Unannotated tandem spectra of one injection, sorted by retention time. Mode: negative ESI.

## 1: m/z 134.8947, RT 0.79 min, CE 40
[134.8947,100]
[108.0317,36]
[93.0207,27]
[92.0255,17]
[77.9180,4]
[66.0098,58]

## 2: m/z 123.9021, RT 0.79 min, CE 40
[123.9022,100]
[79.9574,14]
[54.9836,5]

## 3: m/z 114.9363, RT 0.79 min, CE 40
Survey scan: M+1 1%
[114.9361,100]
[103.1818,5]
[97.9316,9]
[89.2005,4]
[69.2939,4]
[61.4831,4]

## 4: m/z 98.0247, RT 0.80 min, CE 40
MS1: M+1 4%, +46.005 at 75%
[98.0248,100]
[60.7008,5]

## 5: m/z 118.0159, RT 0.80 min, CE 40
[118.0159,100]
[100.9265,7]
[90.0098,38]
[80.9489,5]
[66.0098,10]

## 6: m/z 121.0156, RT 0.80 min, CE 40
[121.0159,100]
[104.9790,4]
[94.0243,10]
[94.0178,9]
[93.0210,7]

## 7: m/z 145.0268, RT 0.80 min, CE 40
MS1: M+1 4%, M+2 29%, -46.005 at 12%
[145.0270,100]
[123.1067,4]
[118.0160,4]
[117.0209,5]
[71.0505,5]
[66.0098,15]
[61.9884,4]

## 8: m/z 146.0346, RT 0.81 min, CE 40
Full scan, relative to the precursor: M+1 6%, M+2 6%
[66.0101,7]
[61.9884,100]

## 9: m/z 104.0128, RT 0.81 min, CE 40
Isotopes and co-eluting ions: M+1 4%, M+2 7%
[104.0129,100]
[85.0319,4]
[61.9885,6]

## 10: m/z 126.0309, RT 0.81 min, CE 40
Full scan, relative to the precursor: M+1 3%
[126.0313,100]
[113.7419,24]
[80.7885,24]
[55.0303,39]

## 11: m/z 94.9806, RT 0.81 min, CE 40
[94.9808,74]
[76.9699,100]
[66.0194,13]

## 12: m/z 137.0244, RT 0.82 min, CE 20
[137.0242,100]
[93.0344,79]

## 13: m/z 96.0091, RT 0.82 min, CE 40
[96.0091,100]
[69.9628,9]
[65.0046,10]

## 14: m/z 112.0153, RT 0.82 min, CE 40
[112.0150,26]
[68.0017,100]

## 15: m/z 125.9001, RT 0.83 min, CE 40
[125.8999,100]
[52.1630,7]

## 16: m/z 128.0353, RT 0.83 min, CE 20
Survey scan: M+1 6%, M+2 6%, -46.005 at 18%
[128.0354,100]
[111.1852,3]
[98.4615,3]
[87.7562,3]
[65.6060,3]
[65.2938,3]

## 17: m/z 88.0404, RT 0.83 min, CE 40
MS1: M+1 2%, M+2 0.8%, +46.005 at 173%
[88.0405,100]
[65.1073,6]
[58.9798,6]

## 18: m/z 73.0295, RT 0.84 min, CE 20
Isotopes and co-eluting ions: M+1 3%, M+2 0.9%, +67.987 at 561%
[63.9221,55]
[57.9935,100]

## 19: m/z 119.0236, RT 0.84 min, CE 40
[101.0067,15]
[94.9809,28]
[93.0206,18]
[92.0133,17]
[76.9701,93]
[66.0098,100]
[61.9886,29]

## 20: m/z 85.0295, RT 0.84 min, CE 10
[85.0298,100]
[57.9936,50]

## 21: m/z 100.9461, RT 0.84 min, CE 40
[100.9461,100]
[75.0599,9]
[68.0506,10]

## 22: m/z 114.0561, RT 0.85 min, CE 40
[114.0563,100]
[87.1282,28]

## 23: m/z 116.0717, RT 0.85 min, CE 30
[116.0716,100]
[99.9260,28]

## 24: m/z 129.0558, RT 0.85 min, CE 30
[129.0553,100]
[103.9281,89]
[73.4277,94]
[65.6201,94]
[60.4823,90]

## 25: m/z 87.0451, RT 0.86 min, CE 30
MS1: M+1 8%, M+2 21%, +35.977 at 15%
[87.0455,100]
[81.7194,25]
[68.2808,28]
[63.2130,27]
[53.6215,28]

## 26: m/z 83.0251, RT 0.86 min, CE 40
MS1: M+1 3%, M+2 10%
[83.0251,100]
[68.0015,6]
[64.5307,2]
[53.0674,2]

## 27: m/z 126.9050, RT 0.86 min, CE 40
[126.9051,100]
[61.9883,3]
[59.0138,4]
[53.0266,1]

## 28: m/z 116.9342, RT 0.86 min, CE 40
[99.9258,100]
[90.0098,14]

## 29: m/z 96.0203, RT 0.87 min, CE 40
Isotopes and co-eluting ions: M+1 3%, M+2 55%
[96.0204,100]
[94.2674,2]
[78.6138,2]
[75.7230,2]

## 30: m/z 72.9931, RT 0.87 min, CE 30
[72.9932,100]
[61.2145,27]
[60.6281,25]

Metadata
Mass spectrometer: Thermo Orbitrap Exploris 120
Sample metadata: method: QC scan range m/z 70-160; run type: pooled QC; chromatography: HILIC; Atlantis Premier BEH Z-HILIC Column (2.1 × 100 mm, 1.7 μm); material: Colon
Project: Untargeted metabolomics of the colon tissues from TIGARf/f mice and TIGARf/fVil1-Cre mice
